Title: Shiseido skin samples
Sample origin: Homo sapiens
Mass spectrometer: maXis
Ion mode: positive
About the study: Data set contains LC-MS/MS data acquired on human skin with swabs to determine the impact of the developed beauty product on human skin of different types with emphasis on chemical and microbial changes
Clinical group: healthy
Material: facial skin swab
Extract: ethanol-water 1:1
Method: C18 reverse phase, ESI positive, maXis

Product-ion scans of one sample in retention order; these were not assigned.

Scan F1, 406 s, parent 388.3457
121.1011 <69>
133.0834 <87>
160.0604 <97>
224.0498 <97>
226.0955 <84>
241.1016 <74>
255.2316 <74>
264.0851 <74>
282.2821 <999>
283.2832 <590>
330.8776 <90>
352.2358 <82>
369.2728 <78>
371.2413 <165>
378.0650 <106>
380.7746 <101>
386.7605 <70>
388.3469 <964>

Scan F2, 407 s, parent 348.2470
99.0853 <381>
121.1046 <961>
203.1097 <294>
207.1496 <553>
219.1921 <317>
223.0415 <339>
232.9354 <320>
239.2379 <332>
245.2071 <286>
293.1843 <828>
299.0696 <439>
307.9084 <461>
311.1912 <908>
312.1938 <397>
320.9308 <278>
329.2024 <999>
332.8392 <400>
346.7194 <378>

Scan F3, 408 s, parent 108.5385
79.0209 <369>
84.4230 <42>
88.0254 <280>
90.5260 <999>
97.4657 <98>
97.5158 <330>
99.5332 <770>
100.0289 <263>
108.5379 <559>

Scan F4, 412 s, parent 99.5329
88.0240 <999>
88.0371 <502>
88.8947 <104>
92.9504 <595>
97.0304 <705>

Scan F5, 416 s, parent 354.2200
160.0585 <69>
175.0296 <84>
189.0848 <77>
212.1355 <72>
219.0647 <67>
235.1027 <347>
237.0645 <88>
283.2709 <208>
284.2687 <110>
289.1037 <69>
293.0862 <157>
301.6827 <74>
332.0721 <62>
333.1173 <68>
337.1197 <120>
337.2798 <70>
351.1395 <91>
354.2163 <999>

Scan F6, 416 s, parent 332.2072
131.0849 <43>
151.0972 <30>
152.1056 <36>
182.0699 <100>
189.0413 <43>
196.9092 <33>
205.0469 <33>
207.0504 <33>
213.0893 <85>
236.8512 <31>
241.9457 <44>
277.1009 <28>
283.1645 <32>
301.9072 <31>
304.1907 <35>
313.2945 <30>
321.1954 <48>
332.2043 <999>

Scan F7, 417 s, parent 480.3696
120.0807 <45>
125.1419 <45>
152.0590 <52>
174.0730 <58>
175.0736 <41>
207.0527 <41>
210.1208 <38>
219.0941 <44>
233.0690 <86>
265.1606 <37>
294.1595 <39>
310.1904 <90>
315.6574 <38>
392.8357 <37>
411.2311 <49>
447.2376 <50>
453.4417 <50>
480.3652 <999>

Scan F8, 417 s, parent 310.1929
145.0200 <61>
160.0620 <84>
191.0736 <298>
202.9085 <73>
207.0406 <76>
211.2146 <79>
223.0347 <69>
229.2199 <109>
230.2301 <99>
247.2285 <69>
251.0838 <140>
263.0869 <66>
268.2947 <79>
285.1725 <71>
286.7161 <79>
293.0957 <134>
303.1857 <169>
310.1902 <999>

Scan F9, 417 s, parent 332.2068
89.0592 <61>
167.0204 <100>
182.0723 <206>
213.0892 <193>
219.0567 <64>
221.2284 <94>
249.0722 <59>
263.0788 <162>
279.1721 <174>
283.2718 <133>
284.2646 <65>
285.1698 <123>
295.1973 <74>
303.1847 <299>
304.1859 <92>
321.1941 <156>
323.1561 <58>
332.2020 <999>

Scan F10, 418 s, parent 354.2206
95.0840 <54>
131.0327 <57>
182.0705 <134>
204.0907 <49>
219.0533 <70>
222.2799 <62>
231.0530 <52>
263.0136 <49>
263.2388 <116>
275.0782 <44>
283.2682 <65>
293.0952 <57>
301.1798 <79>
303.1812 <88>
307.1047 <51>
337.3057 <46>
339.2068 <50>
354.2164 <999>

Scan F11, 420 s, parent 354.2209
137.0365 <108>
157.1593 <89>
160.0612 <275>
161.0634 <109>
182.0687 <495>
204.0834 <91>
213.0986 <123>
226.0961 <264>
235.1029 <334>
255.8392 <112>
256.0571 <90>
283.2597 <282>
286.1716 <178>
293.0899 <99>
301.1814 <100>
331.2959 <93>
332.6995 <90>
354.2187 <999>

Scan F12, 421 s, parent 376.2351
109.1034 <74>
113.1166 <59>
173.0648 <70>
182.0653 <72>
184.0729 <56>
187.0302 <86>
191.0732 <85>
204.0854 <186>
221.0733 <67>
226.1008 <97>
233.0699 <61>
248.1099 <346>
254.8757 <59>
263.0838 <125>
283.2660 <157>
301.1830 <79>
329.8871 <79>
376.2306 <999>

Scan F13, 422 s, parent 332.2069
135.0837 <225>
160.0601 <356>
176.0889 <309>
181.0319 <334>
182.0702 <352>
193.0355 <363>
213.0858 <999>
221.2267 <545>
240.2748 <327>
245.8679 <200>
264.1753 <418>
279.9106 <258>
281.0950 <342>
283.2654 <309>
283.8992 <414>
294.9138 <196>
303.1920 <105>
330.6939 <450>

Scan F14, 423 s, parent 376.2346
173.1423 <137>
182.0745 <164>
189.0395 <117>
257.1061 <307>
263.0881 <100>
264.1670 <149>
277.0747 <144>
283.2709 <235>
289.0966 <108>
291.8613 <156>
297.1326 <105>
307.1095 <128>
309.2623 <141>
321.7310 <181>
329.8886 <176>
351.2321 <103>
367.7224 <102>
376.2302 <999>

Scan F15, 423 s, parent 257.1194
109.1047 <752>
149.0146 <392>
164.1661 <639>
169.0368 <500>
200.0629 <430>
206.1245 <515>
218.0519 <376>
220.0642 <500>
235.0084 <575>
236.0100 <526>
236.7739 <500>
238.0710 <999>
239.0509 <575>
240.0856 <548>
244.0854 <403>
245.1727 <639>
246.1070 <800>
248.1087 <999>

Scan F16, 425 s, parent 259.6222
147.9772 <607>
174.9916 <710>
186.0463 <607>
187.0477 <577>
189.0460 <681>
191.0231 <607>
209.0906 <533>
218.0111 <651>
220.0665 <999>
222.0825 <548>
225.0098 <577>
238.0741 <903>
239.0796 <762>
240.0790 <644>
245.7312 <740>
246.1139 <703>
250.1051 <599>
256.0872 <540>

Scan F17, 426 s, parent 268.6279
174.0192 <675>
188.0453 <430>
195.0540 <999>
200.0368 <767>
207.0032 <430>
212.1473 <695>
220.0660 <522>
222.0843 <648>
226.0675 <490>
227.0340 <377>
229.9635 <370>
238.0760 <946>
245.1051 <271>
246.1138 <522>
252.2746 <509>
254.0670 <675>
255.0678 <476>
257.1223 <410>

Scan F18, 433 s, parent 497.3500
89.0632 <9>
123.1194 <8>
133.0858 <20>
177.1134 <25>
195.1223 <8>
274.1459 <10>
283.1756 <170>
284.1742 <16>
312.2947 <9>
313.2067 <8>
317.7042 <8>
331.2211 <8>
349.2233 <9>
350.2602 <16>
479.3966 <19>
494.4852 <8>
495.3417 <9>
497.3444 <999>

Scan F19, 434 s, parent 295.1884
154.0567 <77>
155.0626 <37>
167.0644 <20>
171.0334 <20>
176.0721 <323>
178.0705 <34>
189.0469 <22>
193.0381 <27>
207.0537 <26>
219.0544 <29>
220.0581 <33>
237.0661 <33>
263.0808 <64>
264.0868 <21>
271.0473 <23>
281.0941 <20>
283.2649 <198>
295.1851 <999>

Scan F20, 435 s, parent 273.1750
132.0460 <108>
145.0527 <22>
154.0567 <770>
155.0622 <28>
156.0563 <24>
175.0260 <47>
193.0380 <22>
207.0501 <23>
219.0533 <128>
237.0690 <60>
238.0686 <36>
251.1568 <113>
252.1666 <23>
260.1225 <24>
260.1692 <35>
263.0803 <158>
264.0790 <22>
273.1721 <999>

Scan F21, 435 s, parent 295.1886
145.0522 <40>
154.0564 <95>
167.0635 <43>
176.0710 <519>
177.0685 <32>
182.0710 <21>
193.0385 <27>
219.0519 <109>
237.0630 <60>
251.0769 <21>
261.9134 <23>
263.0788 <153>
267.0692 <21>
281.1043 <26>
283.2587 <117>
284.2652 <23>
289.0930 <30>
295.1846 <999>

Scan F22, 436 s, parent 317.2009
145.0158 <22>
145.0499 <49>
154.0576 <21>
167.0660 <23>
176.0696 <22>
189.0421 <49>
189.0815 <63>
198.0824 <272>
207.0530 <27>
219.0570 <22>
237.0640 <81>
251.0811 <45>
263.0792 <182>
281.0867 <22>
283.2642 <222>
284.2632 <39>
307.1063 <225>
317.1971 <999>

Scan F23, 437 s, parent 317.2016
145.0551 <31>
167.0673 <104>
176.0690 <35>
189.0441 <25>
189.0773 <31>
190.0868 <33>
198.0843 <282>
219.0539 <64>
251.0794 <26>
263.0812 <156>
283.2637 <176>
284.2698 <76>
285.2746 <19>
295.1818 <18>
299.1886 <17>
307.1110 <91>
308.1052 <17>
317.1991 <999>

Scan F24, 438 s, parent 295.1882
132.0415 <47>
154.0930 <28>
175.0280 <30>
176.0705 <782>
177.0706 <37>
189.0404 <38>
215.0581 <32>
219.0544 <117>
220.0541 <52>
237.0644 <77>
245.0662 <27>
263.0818 <260>
264.0838 <28>
264.1667 <25>
281.0939 <91>
283.2642 <258>
284.2663 <45>
295.1853 <999>

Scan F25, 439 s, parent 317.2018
132.0489 <26>
145.0209 <27>
154.0572 <30>
167.0651 <46>
175.0307 <34>
176.0722 <33>
193.0367 <27>
198.0829 <139>
200.0818 <27>
219.0564 <68>
260.9160 <25>
263.0864 <37>
277.0948 <26>
283.2627 <158>
284.2675 <33>
295.1868 <27>
307.1035 <149>
317.1984 <999>

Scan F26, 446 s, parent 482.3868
133.0854 <65>
235.9030 <43>
248.2479 <37>
251.0867 <36>
254.1408 <51>
255.1203 <47>
263.0840 <38>
277.1383 <51>
299.1490 <38>
311.3010 <67>
321.1590 <73>
391.2458 <39>
411.9937 <46>
413.3357 <38>
435.3191 <44>
479.9599 <59>
480.3363 <56>
482.3827 <999>

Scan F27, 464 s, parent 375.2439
139.0760 <28>
167.0657 <48>
189.0757 <96>
190.0766 <34>
211.0918 <33>
233.0689 <36>
233.1053 <111>
233.1327 <32>
242.1132 <91>
263.0787 <34>
300.1806 <22>
307.1064 <69>
311.2977 <116>
331.2219 <39>
335.1362 <21>
339.8497 <23>
351.1351 <35>
375.2418 <999>

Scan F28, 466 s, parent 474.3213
113.1320 <49>
133.0868 <31>
141.1650 <37>
155.1786 <25>
161.1313 <26>
233.0674 <31>
264.0796 <27>
274.8868 <28>
277.0953 <23>
287.1897 <23>
311.2995 <21>
344.8173 <19>
351.2035 <26>
418.2515 <25>
437.2320 <51>
463.3223 <24>
472.3583 <20>
474.3172 <999>

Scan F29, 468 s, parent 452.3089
89.0611 <205>
97.0314 <129>
177.0228 <228>
181.1251 <198>
203.1141 <221>
223.1674 <185>
250.1473 <158>
251.0787 <162>
275.2344 <156>
287.1854 <264>
293.2450 <131>
296.1697 <219>
381.3035 <171>
411.8388 <198>
427.7840 <131>
435.2483 <187>
450.2639 <189>
452.3029 <999>

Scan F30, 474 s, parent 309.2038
133.0880 <160>
154.0558 <245>
167.0638 <276>
175.0298 <102>
176.0698 <999>
177.0660 <126>
199.1755 <86>
211.1718 <111>
219.0502 <121>
225.0528 <89>
262.8667 <97>
263.0862 <133>
273.2520 <84>
281.0958 <123>
287.7062 <97>
289.0943 <114>
307.1073 <354>
309.1993 <903>

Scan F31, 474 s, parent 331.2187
95.0170 <127>
132.0440 <263>
176.0726 <245>
189.0450 <195>
198.0835 <999>
219.0493 <266>
237.0681 <84>
263.0848 <334>
264.0854 <243>
276.8887 <132>
281.0948 <300>
289.0949 <175>
307.1049 <531>
309.1986 <220>
311.2590 <104>
311.2976 <445>
312.3043 <136>
313.3025 <143>

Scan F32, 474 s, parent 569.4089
133.0855 <12>
153.1161 <12>
177.1080 <11>
179.1376 <14>
282.2766 <10>
283.1772 <10>
311.2923 <24>
395.3691 <9>
411.3632 <10>
415.2206 <11>
442.7986 <18>
516.7711 <9>
551.4472 <26>
566.3293 <12>
566.9711 <10>
567.4257 <10>
567.8781 <11>
569.4013 <999>

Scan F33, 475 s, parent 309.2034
83.0873 <337>
123.0353 <322>
128.1044 <247>
154.0572 <311>
167.0645 <279>
175.1511 <283>
176.0700 <784>
201.0446 <200>
218.8623 <340>
219.0568 <652>
226.0704 <222>
233.0679 <308>
242.8824 <344>
263.0803 <677>
264.0836 <200>
281.0997 <401>
307.0994 <211>
309.2008 <999>

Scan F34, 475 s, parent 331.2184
135.0825 <294>
147.0814 <82>
149.1332 <349>
198.0833 <999>
219.0483 <141>
255.8705 <266>
263.0807 <231>
282.0878 <231>
296.9779 <227>
309.3781 <51>
311.2935 <149>
313.2900 <247>
321.7295 <337>
329.2077 <188>
329.2516 <223>

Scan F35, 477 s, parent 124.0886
123.0889 <63>
124.0370 <105>
124.0867 <999>

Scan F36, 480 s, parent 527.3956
89.0594 <8>
91.0665 <13>
113.1365 <12>
117.0902 <13>
133.0860 <9>
171.0689 <7>
253.1268 <8>
265.2443 <8>
313.2945 <12>
402.8617 <8>
480.4326 <8>
494.8007 <11>
509.0805 <15>
524.8551 <9>
525.1049 <9>
525.3788 <101>
525.4826 <8>
527.3922 <999>

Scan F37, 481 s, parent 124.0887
122.7784 <122>
123.0942 <424>
124.0309 <85>
124.0870 <999>
124.5385 <42>

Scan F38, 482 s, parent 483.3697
117.9999 <21>
133.0852 <18>
174.0269 <17>
217.1210 <15>
231.9022 <23>
247.2421 <19>
361.1477 <37>
416.2910 <13>
426.3270 <15>
438.8356 <13>
439.3131 <17>
441.3352 <14>
478.3814 <13>
480.3662 <22>
481.2582 <23>
481.2933 <20>
481.3505 <466>
483.3650 <999>

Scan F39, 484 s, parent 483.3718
95.0868 <19>
133.0864 <22>
161.1154 <26>
209.1197 <21>
235.1661 <18>
314.2845 <26>
322.8616 <16>
340.7811 <17>
392.7759 <18>
424.3009 <20>
441.2694 <22>
445.2391 <17>
446.8472 <16>
468.3501 <16>
481.2567 <34>
481.3517 <422>
481.4150 <37>
483.3671 <999>

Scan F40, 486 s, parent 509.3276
89.0623 <592>
134.0931 <467>
177.1069 <688>
188.0986 <482>
209.0680 <618>
210.1155 <999>
218.0961 <568>
283.1934 <497>
307.1563 <417>
344.7585 <602>
353.2784 <532>
377.2141 <693>
417.9097 <713>
426.8337 <412>
481.2630 <618>
507.3100 <487>
507.3387 <698>

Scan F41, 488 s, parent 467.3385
107.0890 <31>
133.0875 <34>
234.0271 <23>
325.2266 <19>
333.2007 <27>
339.2977 <21>
344.8081 <21>
383.2041 <18>
401.6802 <22>
421.2325 <9>
424.7916 <22>
440.0124 <13>
446.8597 <24>
458.2403 <22>
464.3419 <17>
465.2981 <86>
465.8043 <40>
467.3365 <999>

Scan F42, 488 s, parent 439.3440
135.0053 <231>
303.2513 <259>
315.2320 <162>
437.2419 <365>
437.3242 <999>

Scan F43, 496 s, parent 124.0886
83.0610 <61>
124.0877 <999>

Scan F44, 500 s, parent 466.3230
89.0598 <54>
95.0515 <36>
177.1188 <33>
188.0982 <30>
240.1554 <25>
326.1723 <24>
365.1423 <30>
367.3440 <31>
393.1972 <22>
393.2155 <22>
400.7792 <33>
420.7854 <31>
437.2375 <26>
437.2773 <24>
448.2616 <26>
459.2915 <21>
463.3039 <40>
466.3203 <999>

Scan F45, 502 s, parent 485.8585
105.0709 <205>
126.0959 <47>
179.1031 <254>
219.2036 <57>
221.1494 <174>
229.1114 <171>
233.1154 <322>
322.8565 <314>
333.1842 <109>
358.2641 <164>
396.2597 <246>
420.2362 <169>
420.8044 <189>
431.2100 <184>
438.2428 <130>
443.8210 <210>
469.3860 <195>
483.3714 <999>

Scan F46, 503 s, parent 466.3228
177.1086 <89>
178.1142 <119>
262.8665 <76>
278.2734 <61>
329.1915 <76>
361.3224 <92>
364.8026 <44>
378.2085 <68>
385.8370 <94>
400.7315 <46>
405.3048 <113>
420.7803 <34>
422.7560 <72>
449.3351 <53>
456.3313 <75>
463.3561 <90>
464.3752 <54>
466.3187 <999>

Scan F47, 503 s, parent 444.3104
98.1098 <163>
140.0823 <117>
177.1164 <114>
210.1201 <337>
221.1888 <146>
243.1201 <165>
300.8414 <119>
308.9068 <136>
327.2063 <147>
331.1696 <152>
360.8569 <179>
403.1091 <111>
422.8212 <128>
425.3685 <154>
426.3689 <93>
429.0829 <122>
441.8070 <170>
444.3066 <999>

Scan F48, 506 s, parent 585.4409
283.2674 <32>
292.8672 <23>
303.8536 <34>
309.2774 <34>
317.1547 <31>
319.1532 <25>
406.8094 <33>
437.2359 <23>
443.3238 <25>
451.2439 <30>
468.8275 <24>
498.7910 <30>
520.7758 <23>
538.3365 <25>
548.7835 <23>
582.4828 <23>
583.4149 <526>
585.4326 <999>

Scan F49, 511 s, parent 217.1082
157.0745 <83>
169.9551 <51>
190.0976 <19>
217.1045 <999>

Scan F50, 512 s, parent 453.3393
93.0744 <128>
163.8103 <35>
202.0909 <124>
283.0402 <128>
284.8163 <72>
306.2719 <89>
436.8283 <168>
437.1574 <89>
438.0107 <44>
451.0064 <66>
451.3398 <773>
451.4307 <51>
453.3325 <999>

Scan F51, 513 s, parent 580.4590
107.0856 <13>
113.1326 <20>
204.1492 <15>
225.0937 <8>
226.0937 <12>
241.1225 <32>
245.1932 <10>
268.1176 <14>
311.2960 <19>
380.2823 <9>
392.1812 <9>
451.2523 <25>
460.8280 <9>
549.3195 <10>
557.3175 <11>
578.4521 <10>
578.8763 <10>
580.4533 <999>

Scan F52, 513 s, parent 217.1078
80.9480 <106>
90.9749 <135>
148.9361 <111>
165.0957 <121>
177.1046 <98>
181.8339 <25>
200.9274 <74>
217.1090 <999>

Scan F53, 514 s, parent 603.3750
199.0912 <115>
247.2442 <136>
286.8362 <176>
289.1656 <96>
305.3205 <114>
313.1787 <128>
352.9268 <149>
451.3596 <111>
454.4105 <99>
491.2590 <144>
529.4300 <137>
534.3337 <128>
537.4243 <138>
600.4448 <422>
600.5043 <118>
601.3478 <102>
601.4617 <999>
601.8542 <208>

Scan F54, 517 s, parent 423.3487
111.0444 <118>
167.1087 <53>
222.9076 <138>
223.1325 <127>
232.9055 <20>
240.9113 <89>
240.9361 <78>
244.8963 <50>
262.8967 <75>
276.1700 <73>
301.8784 <49>
307.0371 <27>
320.8695 <79>
342.8386 <58>
360.8399 <63>
378.8889 <50>
419.0394 <11>
423.3431 <999>

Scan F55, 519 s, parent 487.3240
283.1511 <412>
284.9166 <43>
296.2915 <82>
320.8921 <244>
322.8674 <180>
420.8178 <199>
426.3000 <165>
438.8352 <165>
444.7798 <202>
484.7863 <290>
485.3090 <171>
485.3516 <95>
487.3251 <999>

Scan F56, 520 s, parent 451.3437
175.9812 <337>
197.0247 <569>
233.9484 <682>
247.0028 <423>
263.1847 <285>
311.8005 <311>
339.2132 <562>
383.1801 <331>
433.4365 <251>
433.7097 <132>
449.2514 <648>
449.3654 <999>

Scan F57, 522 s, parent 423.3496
141.1393 <79>
162.9105 <61>
168.8971 <94>
205.1705 <94>
256.9747 <96>
278.8951 <18>
291.2810 <15>
342.8460 <133>
360.8561 <191>
379.2112 <58>
421.3208 <95>
423.3443 <999>

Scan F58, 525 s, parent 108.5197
108.0508 <999>

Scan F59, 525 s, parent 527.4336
119.0851 <743>
133.9747 <695>
190.9063 <447>
190.9432 <567>
209.9117 <463>
217.1414 <543>
226.9598 <695>
236.2378 <559>
324.8716 <583>
432.8043 <424>
449.3788 <144>
460.8420 <679>
462.8089 <463>
465.2294 <543>
483.3157 <519>
525.2781 <384>
525.3990 <527>
525.6854 <999>

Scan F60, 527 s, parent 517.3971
158.1177 <89>
233.1231 <316>
234.1152 <150>
314.2009 <175>
364.1764 <105>
400.8353 <161>
418.8499 <161>
449.3283 <153>
453.2832 <83>
459.3851 <86>
463.3382 <55>
514.4158 <169>
514.5729 <130>
515.3569 <75>
515.4414 <150>
517.3993 <999>

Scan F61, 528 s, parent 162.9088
161.0867 <673>
162.9105 <999>

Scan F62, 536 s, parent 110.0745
101.7642 <46>
110.0725 <999>

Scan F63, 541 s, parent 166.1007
80.9489 <383>
108.0415 <431>
124.0862 <999>
148.1112 <568>

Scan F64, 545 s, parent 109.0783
90.4202 <39>
109.0759 <999>

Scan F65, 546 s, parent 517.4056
142.9413 <69>
144.0843 <90>
164.1067 <77>
176.1226 <65>
177.1102 <87>
265.2503 <64>
311.2592 <79>
320.8731 <70>
332.8561 <70>
365.8159 <60>
403.1351 <127>
437.7809 <61>
450.3773 <70>
460.3873 <66>
514.2556 <115>
515.2720 <209>
515.3710 <75>
517.4017 <999>

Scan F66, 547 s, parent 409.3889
95.0853 <818>
135.1203 <781>
160.1295 <418>
161.1354 <999>
217.1993 <649>
227.1777 <524>
257.1909 <599>
260.2374 <350>
300.8854 <543>
327.2843 <343>
344.8127 <337>
362.8482 <306>
370.9695 <325>
404.8426 <256>
407.8251 <237>

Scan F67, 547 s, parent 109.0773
109.0744 <999>

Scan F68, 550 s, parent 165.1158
83.0591 <786>
124.0883 <953>
125.0838 <999>

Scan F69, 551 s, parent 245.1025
148.0921 <999>
158.9672 <594>
167.9831 <688>
243.2937 <707>

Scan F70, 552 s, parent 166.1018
121.0780 <713>
124.0839 <420>
148.0963 <999>

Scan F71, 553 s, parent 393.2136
158.9718 <313>
190.8947 <175>
226.9588 <420>
240.9207 <202>
326.9336 <224>
329.1683 <190>
343.8390 <313>
387.8561 <34>
393.2100 <999>

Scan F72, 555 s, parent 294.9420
85.1027 <406>
90.9788 <613>
135.9280 <312>
149.9805 <78>
157.9879 <312>
158.9719 <453>
184.8847 <144>
226.9297 <464>
226.9599 <999>
227.9575 <328>
249.1104 <265>
278.9011 <187>
294.9420 <460>

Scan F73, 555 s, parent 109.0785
92.4492 <35>
93.0436 <177>
109.0772 <999>

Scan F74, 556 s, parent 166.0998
111.0881 <212>
123.0863 <153>
124.0880 <564>
166.1023 <999>
